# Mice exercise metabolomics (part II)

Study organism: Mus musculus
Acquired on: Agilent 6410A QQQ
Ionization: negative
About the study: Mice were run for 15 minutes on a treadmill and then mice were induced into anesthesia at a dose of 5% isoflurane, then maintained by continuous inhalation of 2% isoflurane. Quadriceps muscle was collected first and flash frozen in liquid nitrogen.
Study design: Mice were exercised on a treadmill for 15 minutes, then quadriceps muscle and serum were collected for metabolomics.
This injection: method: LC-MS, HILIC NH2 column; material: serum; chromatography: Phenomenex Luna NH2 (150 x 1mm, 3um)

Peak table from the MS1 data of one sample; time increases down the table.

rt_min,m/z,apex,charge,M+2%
16.13,268.920,7.9e2,-,-
16.14,162.857,2.0e3,-,-
16.14,318.002,1.8e3,-,-
16.14,176.066,1.0e3,-,-
16.16,240.024,2.0e3,-,-
16.16,136.043,1.8e3,-,-
16.16,157.142,1.8e3,-,-
16.16,198.975,1.7e3,-,-
16.16,396.975,1.2e3,-,-
16.16,219.865,9.7e2,-,-
16.16,164.855,8.5e2,-,-
16.16,501.282,7.6e2,-,-
16.18,115.094,1.2e3,-,-
16.18,139.049,9.5e2,-,-
16.19,160.861,2.1e3,-,-
16.19,195.012,1.7e3,-,-
16.21,287.930,2.0e3,-,-
16.21,211.949,6.9e2,-,-
16.24,189.002,1.1e3,-,-
16.24,503.289,1.1e3,-,-
16.24,171.155,9.5e2,-,-
16.26,364.900,2.1e3,-,-
16.26,396.878,9.5e2,-,-
16.26,635.366,8.8e2,-,-
16.28,332.921,7.9e2,-,-
16.29,325.027,1.1e3,-,-
16.29,259.927,7.8e2,-,-
16.29,444.246,6.6e2,-,-
16.31,366.898,1.1e3,-,-
16.31,115.084,1.1e3,-,-
16.31,268.910,1.1e3,-,-
16.31,299.829,7.7e2,-,-
16.31,164.845,7.5e2,-,-
16.33,312.918,2.1e3,-,-
16.33,249.041,1.8e3,-,-
16.33,157.131,1.5e3,-,-
16.33,214.923,1.4e3,-,-
16.33,461.282,9.0e2,-,-
16.33,161.850,8.3e2,-,-
16.34,330.928,1.3e3,-,-
16.34,256.244,8.5e2,-,-
16.34,323.010,8.0e2,-,-
16.34,235.192,7.2e2,-,-
16.34,350.866,6.6e2,-,-
16.36,264.051,1.3e3,-,-
16.36,314.915,1.3e3,-,-
16.36,136.901,1.0e3,-,-
16.38,160.847,2.2e3,-,-
16.38,171.143,9.2e2,-,-
16.39,157.128,1.9e3,-,-
16.39,162.843,1.8e3,-,-
16.39,195.909,8.0e2,-,-
16.41,421.005,8.5e2,-,-
16.44,219.851,1.4e3,-,-
16.44,426.890,7.3e2,-,-
16.46,348.910,2.0e3,-,-
16.46,318.984,8.7e2,-,-
16.46,350.874,8.4e2,-,-
16.46,221.845,7.3e2,-,-
16.48,274.889,9.0e2,-,-
16.48,461.273,8.1e2,-,-
16.49,270.942,2.2e3,-,-
16.49,444.905,1.7e3,1,-
16.49,501.267,9.7e2,-,-
16.49,192.964,7.3e2,-,-
16.51,367.933,1.1e3,-,-
16.53,261.067,1.0e3,-,-
16.56,193.060,8.1e2,-,-
16.56,209.073,7.1e2,-,-
16.58,136.941,1.7e3,-,-
16.58,433.302,1.2e3,-,-
16.59,214.924,1.4e3,-,-
16.59,255.826,1.4e3,-,-
16.59,268.912,1.2e3,-,-
16.59,129.100,7.3e2,-,-
16.59,199.176,6.9e2,-,-
16.61,297.827,1.7e3,-,-
16.61,159.851,1.0e3,-,-
16.61,268.905,9.5e2,-,-
16.63,249.043,1.9e3,-,-
16.63,257.823,1.7e3,-,-
16.63,635.360,9.7e2,-,-
16.63,161.849,9.1e2,-,-
16.63,285.101,8.6e2,-,-
16.63,133.018,7.4e2,-,-
16.63,442.868,6.7e2,-,-
16.64,312.916,2.1e3,-,-
16.64,325.029,1.1e3,-,-
16.64,311.916,9.1e2,-,-
16.64,337.908,8.7e2,-,-
16.66,287.920,2.1e3,-,-
16.66,157.131,1.8e3,-,-
16.66,330.923,1.6e3,-,-
16.66,311.911,8.0e2,-,-
16.66,136.896,7.1e2,-,-
16.66,276.939,6.9e2,-,-
16.68,283.269,2.2e3,-,-
16.69,271.167,6.8e2,-,-
16.71,366.916,1.4e3,-,-
16.71,339.038,7.0e2,-,-
